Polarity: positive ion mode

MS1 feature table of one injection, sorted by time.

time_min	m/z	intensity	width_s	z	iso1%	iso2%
16.46	588.543	6.6e1	4	-	-	-
16.46	579.565	6.3e1	12	-	-	-
16.46	591.564	5.8e1	8	-	-	-
16.46	560.519	5.3e1	4	-	-	-
16.46	570.586	4.9e1	4	-	-	-
16.46	586.541	4.0e1	6	-	-	-
16.46	527.524	3.0e1	5	-	-	-
16.46	369.298	1.2e1	3	-	-	-
16.46	676.673	5.9e1	12	-	-	-
16.46	635.622	4.9e1	7	-	-	-
16.46	688.675	4.7e1	14	1	61	-
16.46	509.481	2.2e1	4	-	-	-
16.47	139.987	3.9e1	7	-	-	-
16.47	486.509	3.0e1	4	-	-	-
16.47	643.586	2.2e1	5	-	-	-
16.47	533.493	1.9e1	3	-	-	-
16.47	756.727	1.1e1	4	-	-	-
16.48	749.541	4.3e1	4	-	-	-
16.48	670.635	3.7e1	7	-	-	-
16.48	521.483	3.3e1	3	-	-	-
16.48	704.698	3.1e1	5	-	-	-
16.48	495.465	2.2e1	5	-	-	-
16.48	471.336	1.9e1	4	-	-	-
16.48	556.478	1.8e1	3	-	-	-
16.48	171.152	1.1e1	4	-	-	-
16.49	565.554	5.5e1	7	-	-	-
16.49	658.628	5.3e1	8	-	-	-
16.49	496.479	4.8e1	9	-	-	-
16.49	362.924	3.8e1	5	-	-	-
16.49	647.625	3.7e1	4	-	-	-
16.49	555.565	3.2e1	4	-	-	-
16.49	617.571	3.1e1	4	-	-	-
16.49	671.619	2.4e1	4	-	-	-
16.49	519.458	2.1e1	4	-	-	-
16.49	171.146	1.2e1	7	-	-	-
16.50	633.615	5.2e1	15	-	-	-
16.50	572.510	3.9e1	13	-	-	-
16.50	539.534	3.7e1	3	-	-	-
16.50	680.688	3.7e1	9	-	-	-
16.50	542.569	3.3e1	5	-	-	-
16.50	661.638	3.2e1	6	-	-	-
16.50	601.555	2.7e1	6	-	-	-
16.50	469.921	2.7e1	4	-	-	-
16.50	730.709	2.0e1	4	-	-	-
16.51	265.961	6.5e1	5	-	-	-
16.51	638.649	6.1e1	31	-	-	-
16.51	705.512	4.3e1	6	-	-	-
16.51	525.523	3.1e1	5	-	-	-
16.51	706.716	2.8e1	6	-	-	-
16.51	472.484	1.7e1	6	-	-	-
16.51	745.596	1.3e1	3	-	-	-
16.52	607.597	5.9e1	9	-	-	-
16.52	498.503	4.5e1	9	-	-	-
16.52	577.549	4.4e1	6	-	-	-
16.52	686.662	3.7e1	9	-	-	-
16.52	527.541	3.2e1	5	-	-	-
16.52	401.940	2.6e1	3	-	-	-
16.52	588.547	6.3e1	13	-	-	-
16.52	651.650	4.0e1	7	-	-	-
16.52	520.494	3.9e1	4	-	-	-
16.52	583.601	3.8e1	4	-	-	-
16.52	584.614	2.9e1	4	-	-	-
16.52	103.957	2.7e1	20	-	-	-
16.52	464.410	2.2e1	6	-	-	-
16.52	655.603	1.9e1	5	-	-	-
16.52	102.093	1.5e1	5	-	-	-
16.53	522.496	6.0e1	24	-	-	-
16.53	512.511	5.7e1	10	1	43	-
16.53	623.619	4.2e1	8	-	-	-
16.53	612.623	3.8e1	6	-	-	-
16.53	498.900	3.2e1	5	-	-	-
16.53	682.625	2.4e1	7	-	-	-
16.53	679.682	2.1e1	4	-	-	-
16.53	507.468	1.9e1	3	-	-	-
16.53	712.664	1.7e1	5	-	-	-
16.54	660.638	5.7e1	14	-	-	-
16.54	649.642	4.4e1	13	-	-	-
16.54	597.604	4.3e1	7	-	-	-
16.54	575.529	4.0e1	7	-	-	-
16.54	647.631	3.9e1	4	-	-	-
16.54	324.324	3.0e1	4	-	-	-
16.54	684.635	2.9e1	5	-	-	-
16.55	674.651	6.6e1	12	-	-	-
16.55	498.908	3.8e1	8	-	-	-
16.55	525.514	3.5e1	7	-	-	-
16.55	661.469	3.1e1	4	-	-	-
16.56	586.534	3.9e1	8	-	-	-
16.56	597.616	3.7e1	5	-	-	-
16.56	677.669	3.3e1	7	-	-	-
16.56	469.927	2.8e1	6	-	-	-
16.56	514.533	2.0e1	6	-	-	-
16.56	703.694	2.0e1	5	-	-	-
16.57	611.179	4.3e1	7	-	-	-
16.57	612.183	3.5e1	5	-	-	-
16.57	478.435	1.9e1	3	-	-	-
16.57	724.689	1.4e1	3	-	-	-
16.57	548.516	6.4e1	10	-	-	-
16.57	555.555	3.3e1	4	-	-	-
16.57	617.452	3.3e1	3	-	-	-
16.57	625.201	2.6e1	5	-	-	-
16.57	719.714	1.5e1	5	-	-	-
16.58	265.964	6.8e1	3	-	-	-
16.58	624.644	5.8e1	7	-	-	-
16.58	613.522	2.7e1	3	-	-	-
16.58	504.440	2.2e1	5	-	-	-
16.58	629.586	2.0e1	5	-	-	-
16.59	610.182	6.8e1	8	-	-	-
16.59	524.517	6.7e1	4	-	-	-
16.59	676.673	5.4e1	2	-	-	-
16.59	614.565	5.1e1	4	-	-	-
16.59	532.478	3.7e1	3	-	-	-
16.59	682.662	2.5e1	5	-	-	-
16.59	147.934	2.2e1	10	-	-	-
16.59	705.717	2.1e1	4	-	-	-
16.59	571.488	1.9e1	4	-	-	-
16.59	541.562	1.7e1	4	-	-	-
16.60	139.991	1.7e1	3	-	-	-
16.60	457.330	1.5e1	4	-	-	-
16.60	422.352	1.4e1	5	-	-	-
16.61	560.514	6.3e1	8	-	-	-
16.61	565.543	5.3e1	7	-	-	-
16.61	678.685	5.2e1	14	-	-	-
16.61	535.500	4.2e1	4	-	-	-
16.61	663.658	3.1e1	6	-	-	-
16.61	624.192	2.8e1	5	-	-	-
16.61	528.537	2.6e1	6	-	-	-
16.61	484.475	2.5e1	5	-	-	-
16.61	495.464	1.7e1	3	-	-	-
16.62	630.590	6.7e1	10	1	51	-
16.62	658.620	4.8e1	6	-	-	-
16.62	628.577	4.5e1	7	-	-	-
16.62	684.641	3.3e1	3	-	-	-
16.62	443.331	3.3e1	5	-	-	-
16.62	468.456	2.3e1	5	-	-	-
16.62	696.649	2.2e1	3	-	-	-
16.62	708.733	2.1e1	6	-	-	-
16.62	327.238	1.8e1	5	-	-	-
16.62	197.971	1.3e1	3	-	-	-
16.62	124.087	1.1e1	5	-	-	-
16.63	512.521	4.5e1	3	-	-	-
16.63	702.691	3.0e1	7	-	-	-
16.63	357.267	2.1e1	5	-	-	-
16.63	692.690	4.3e1	3	-	-	-
16.63	539.526	4.0e1	9	-	-	-
16.63	537.510	3.7e1	10	-	-	-
16.63	563.531	3.5e1	4	-	-	-
16.63	513.518	1.8e1	4	-	-	-
16.64	551.531	5.2e1	15	-	-	-
16.64	666.678	5.1e1	11	-	-	-
16.64	496.487	4.1e1	9	-	-	-
16.64	441.346	3.9e1	3	-	-	-
16.64	498.903	3.5e1	3	-	-	-
16.64	355.279	3.0e1	6	-	-	-
16.64	587.534	2.8e1	5	-	-	-
16.65	642.584	4.8e1	9	-	-	-
16.65	326.876	1.9e1	4	-	-	-
16.65	490.433	1.4e1	10	-	-	-
16.66	638.657	6.0e1	4	-	-	-
16.66	605.581	5.6e1	3	-	-	-
16.66	593.580	5.5e1	11	-	-	-
16.66	535.506	3.7e1	5	-	-	-
16.66	547.494	3.2e1	11	-	-	-
16.66	338.344	2.5e1	8	-	-	-
16.66	488.417	1.4e1	6	-	-	-
16.67	484.483	3.5e1	9	-	-	-
16.67	539.538	3.4e1	6	-	-	-
16.67	653.657	2.9e1	6	-	-	-
16.67	523.496	2.7e1	4	-	-	-
16.67	575.395	1.8e1	4	-	-	-
16.67	719.741	1.7e1	5	-	-	-
16.67	489.400	1.3e1	6	-	-	-
16.68	660.641	6.2e1	5	-	-	-
16.68	609.609	4.6e1	6	-	-	-
16.68	469.930	3.0e1	6	-	-	-
16.68	499.497	2.0e1	6	-	-	-
16.68	614.553	4.4e1	6	-	-	-
16.68	783.563	4.4e1	4	1	70	-
16.68	746.739	1.5e1	8	-	-	-
16.69	574.530	5.7e1	6	-	-	-
16.69	674.662	4.9e1	5	-	-	-
16.69	553.541	4.2e1	4	-	-	-
16.69	399.302	3.9e1	7	-	-	-
16.69	637.637	3.9e1	4	-	-	-
16.69	532.482	3.6e1	8	-	-	-
16.69	482.476	3.1e1	10	-	-	-
16.69	634.869	2.6e1	5	-	-	-
16.69	480.448	2.0e1	3	-	-	-
16.69	147.932	1.5e1	5	-	-	-
16.70	498.497	4.2e1	16	-	-	-
16.70	575.532	3.5e1	4	-	-	-
16.70	521.484	2.8e1	18	-	-	-
16.70	693.709	2.6e1	13	-	-	-
16.70	492.454	2.4e1	6	-	-	-
16.70	471.328	1.6e1	4	-	-	-
16.71	510.496	5.1e1	10	-	-	-
16.71	621.605	4.8e1	5	-	-	-
16.71	597.615	4.0e1	7	-	-	-
16.71	694.726	2.8e1	4	-	-	-
16.71	518.467	2.7e1	7	-	-	-
16.71	702.868	2.6e1	4	-	-	-
16.71	533.478	2.1e1	4	-	-	-
16.71	505.442	2.0e1	4	-	-	-
16.71	530.832	2.0e1	3	-	-	-
16.72	549.510	3.6e1	10	-	-	-
16.72	704.687	3.2e1	4	-	-	-
16.72	661.649	3.0e1	3	-	-	-
16.72	712.668	2.7e1	8	-	-	-
16.72	136.020	2.1e1	13	-	-	-
16.72	493.439	1.7e1	4	-	-	-
16.73	548.509	6.0e1	7	-	-	-
16.73	512.511	5.0e1	16	-	-	-
16.73	706.715	4.3e1	9	-	-	-
16.73	589.557	4.1e1	3	-	-	-
16.73	498.485	4.1e1	6	-	-	-
16.73	558.496	3.4e1	11	-	-	-
16.73	129.989	3.2e1	24	-	-	-
16.73	525.523	3.1e1	5	-	-	-
16.73	689.672	2.4e1	4	-	-	-
16.74	588.541	5.8e1	3	-	-	-
16.74	605.570	4.8e1	8	-	-	-
16.74	633.615	4.4e1	3	-	-	-
16.74	628.585	4.3e1	7	-	-	-
16.74	508.484	4.0e1	9	-	-	-
16.74	612.552	3.3e1	5	-	-	-
16.74	697.633	1.1e1	4	-	-	-
16.74	624.633	6.8e1	3	-	-	-
16.74	595.593	5.8e1	8	-	-	-
16.74	652.666	5.4e1	22	-	-	-
16.74	563.524	3.6e1	6	-	-	-
16.74	535.499	3.5e1	8	-	-	-
16.74	601.543	3.2e1	5	-	-	-
16.74	555.571	3.1e1	4	-	-	-
16.74	392.282	2.4e1	4	-	-	-
16.74	673.654	2.3e1	7	-	-	-
16.74	717.706	2.1e1	5	-	-	-
16.74	619.448	1.7e1	6	-	-	-
16.74	273.164	1.1e1	4	-	-	-
16.75	635.633	5.2e1	4	-	-	-
16.75	586.529	4.5e1	14	-	-	-
16.75	651.650	3.8e1	8	-	-	-
16.75	744.731	1.6e1	6	-	-	-
16.76	522.507	6.0e1	4	-	-	-
16.76	658.627	5.0e1	12	-	-	-
16.76	498.906	4.3e1	5	-	-	-
16.76	527.533	3.2e1	6	-	-	-
16.76	589.534	3.1e1	5	-	-	-
16.76	558.489	3.1e1	5	-	-	-
16.76	516.454	2.1e1	5	-	-	-
16.76	500.511	1.9e1	4	-	-	-
16.76	736.750	1.4e1	5	-	-	-
16.76	112.016	1.3e1	4	-	-	-
16.77	406.330	6.2e1	5	-	-	-
16.77	690.695	4.8e1	6	-	-	-
16.77	506.455	3.4e1	4	-	-	-
16.77	665.677	3.1e1	5	-	-	-
16.77	639.662	3.1e1	10	-	-	-
16.77	714.683	2.9e1	6	-	-	-
16.77	186.149	1.8e1	6	-	-	-
16.77	488.386	1.6e1	8	-	-	-
16.77	838.807	1.6e1	6	-	-	-
16.77	438.404	1.5e1	5	-	-	-
16.77	760.775	1.4e1	7	-	-	-
16.77	102.130	1.1e1	5	-	-	-
16.78	674.648	5.8e1	6	-	-	-
16.78	583.593	5.4e1	11	-	-	-
16.78	619.596	4.6e1	4	-	-	-
16.78	566.892	4.5e1	7	-	-	-
16.78	525.506	3.7e1	9	-	-	-
16.78	102.087	2.5e1	6	-	-	-
16.78	530.465	2.1e1	4	-	-	-
16.78	486.491	2.1e1	4	-	-	-
16.78	499.506	2.0e1	4	-	-	-
16.79	644.611	5.9e1	15	-	-	-
16.79	556.578	3.5e1	8	-	-	-
16.79	718.737	2.7e1	8	-	-	-
16.79	691.678	1.8e1	5	-	-	-
16.79	476.412	1.4e1	4	-	-	-
16.79	579.562	5.7e1	17	-	-	-
16.79	539.528	4.0e1	10	-	-	-
16.79	670.636	3.4e1	5	-	-	-
16.79	686.653	3.4e1	4	-	-	-
16.79	559.491	3.1e1	5	-	-	-
16.79	401.933	2.8e1	6	-	-	-
16.79	513.517	2.4e1	4	-	-	-
16.80	581.574	5.6e1	7	-	-	-
16.80	664.661	5.4e1	16	-	-	-
16.80	603.555	4.5e1	5	-	-	-
16.80	675.652	3.9e1	6	-	-	-
16.80	680.683	3.6e1	8	-	-	-
16.80	634.880	3.5e1	4	-	-	-
16.80	146.985	3.2e1	4	-	-	-
16.80	518.478	2.4e1	6	-	-	-
16.80	111.014	2.2e1	4	-	-	-
16.80	124.084	1.3e1	2	-	-	-
16.81	607.586	5.8e1	4	-	-	-
16.81	647.626	5.3e1	25	-	-	-
16.81	520.482	4.4e1	12	-	-	-
16.81	677.681	3.4e1	8	-	-	-
16.81	629.577	3.2e1	7	-	-	-
16.81	696.654	2.0e1	4	-	-	-
16.82	510.504	5.0e1	4	-	-	-
16.82	496.483	4.9e1	3	-	-	-
16.82	535.489	3.8e1	4	-	-	-
16.82	734.759	2.9e1	11	-	-	-
16.83	660.639	6.7e1	7	-	-	-
16.83	588.550	6.3e1	6	-	-	-
16.83	406.324	6.0e1	5	-	-	-
16.83	621.605	5.5e1	4	-	-	-
16.83	577.549	5.2e1	13	-	-	-
16.83	623.626	4.6e1	9	-	-	-
16.83	702.681	3.7e1	4	-	-	-
16.83	519.464	2.4e1	7	-	-	-
16.83	627.548	2.2e1	4	-	-	-
16.83	481.440	1.3e1	3	-	-	-
16.84	664.675	5.4e1	3	-	-	-
16.84	546.503	5.3e1	3	-	-	-
16.84	635.627	4.7e1	8	-	-	-
16.84	537.510	4.6e1	4	-	-	-
16.84	672.640	4.5e1	21	-	-	-
16.84	645.610	3.9e1	5	-	-	-
16.84	518.461	3.8e1	4	-	-	-
16.84	533.474	2.8e1	6	-	-	-
16.84	357.249	1.9e1	6	-	-	-
16.84	625.540	1.8e1	4	-	-	-
16.85	526.537	6.0e1	5	-	-	-
16.85	663.659	4.7e1	5	-	-	-
16.85	615.548	3.2e1	6	-	-	-
16.85	599.524	2.7e1	7	-	-	-
16.85	557.100	2.0e1	4	-	-	-
16.85	686.442	1.3e1	4	-	-	-
16.85	567.563	4.8e1	13	-	-	-
16.85	487.359	4.6e1	11	-	-	-
16.85	692.695	4.3e1	9	-	-	-
16.85	573.504	2.7e1	5	-	-	-
16.85	514.523	2.3e1	8	-	-	-
16.86	588.544	6.6e1	6	-	-	-
16.86	661.640	5.1e1	7	-	-	-
16.86	642.593	4.5e1	4	-	-	-
16.86	443.341	3.8e1	4	1	38	-
16.86	691.694	2.1e1	4	-	-	-
16.86	485.367	1.8e1	11	-	-	-
16.87	597.612	4.9e1	5	-	-	-
16.87	684.643	3.3e1	4	-	-	-
16.87	687.659	2.5e1	4	-	-	-
16.87	102.091	2.5e1	10	-	-	-
16.87	707.720	1.8e1	4	-	-	-
16.87	557.568	1.6e1	5	-	-	-
16.88	526.528	6.6e1	25	-	-	-
16.88	656.601	3.9e1	5	-	-	-
16.88	704.693	3.1e1	8	-	-	-
16.88	111.020	1.9e1	6	-	-	-
16.88	527.542	1.9e1	4	-	-	-
16.88	438.410	1.9e1	5	-	-	-
16.89	567.571	4.6e1	6	-	-	-
16.89	506.470	3.8e1	8	-	-	-
16.89	673.631	2.6e1	3	-	-	-
16.89	505.453	1.8e1	4	-	-	-
16.89	170.094	1.8e1	6	-	-	-
16.89	313.232	1.7e1	5	-	-	-
16.90	560.515	5.6e1	8	-	-	-
16.90	565.549	5.5e1	8	-	-	-
16.90	508.479	5.0e1	9	-	-	-
16.90	556.573	3.6e1	7	-	-	-
16.90	714.677	3.1e1	11	-	-	-
16.90	730.699	2.5e1	4	-	-	-
16.90	720.722	2.1e1	6	-	-	-
16.90	581.584	5.0e1	3	-	-	-
16.90	688.669	4.9e1	13	-	-	-
16.90	595.599	4.8e1	3	-	-	-
16.90	690.693	4.7e1	4	-	-	-
16.90	603.559	3.9e1	5	-	-	-
16.90	802.779	2.0e1	5	-	-	-
16.90	729.692	1.7e1	4	-	-	-
16.91	537.517	4.3e1	5	-	-	-
16.91	634.879	4.3e1	4	-	-	-
16.91	570.590	3.7e1	4	-	-	-
16.91	561.506	3.6e1	6	-	-	-
16.91	484.483	2.9e1	3	-	-	-
16.91	685.638	2.5e1	3	-	-	-
16.91	598.618	2.5e1	5	-	-	-
16.91	519.472	2.1e1	6	-	-	-
16.91	149.015	1.2e1	3	-	-	-
16.92	546.501	5.4e1	5	-	-	-
16.92	652.671	5.3e1	4	-	-	-
16.92	617.587	4.1e1	4	-	-	-
16.92	700.670	3.5e1	11	-	-	-
16.92	717.707	2.1e1	5	-	-	-
16.92	452.406	1.5e1	6	-	-	-
16.93	549.521	4.4e1	4	-	-	-
16.93	668.600	3.3e1	3	-	-	-
16.93	558.497	3.2e1	4	-	-	-
16.93	682.627	3.0e1	8	-	-	-
16.93	504.448	2.4e1	7	-	-	-
16.93	243.941	1.2e1	4	-	-	-
16.94	678.683	5.1e1	6	-	-	-
16.94	583.597	4.3e1	9	-	-	-
16.94	496.481	4.0e1	6	-	-	-
16.94	589.548	3.8e1	11	-	-	-
16.94	629.571	3.3e1	4	-	-	-
16.94	497.478	1.9e1	3	-	-	-
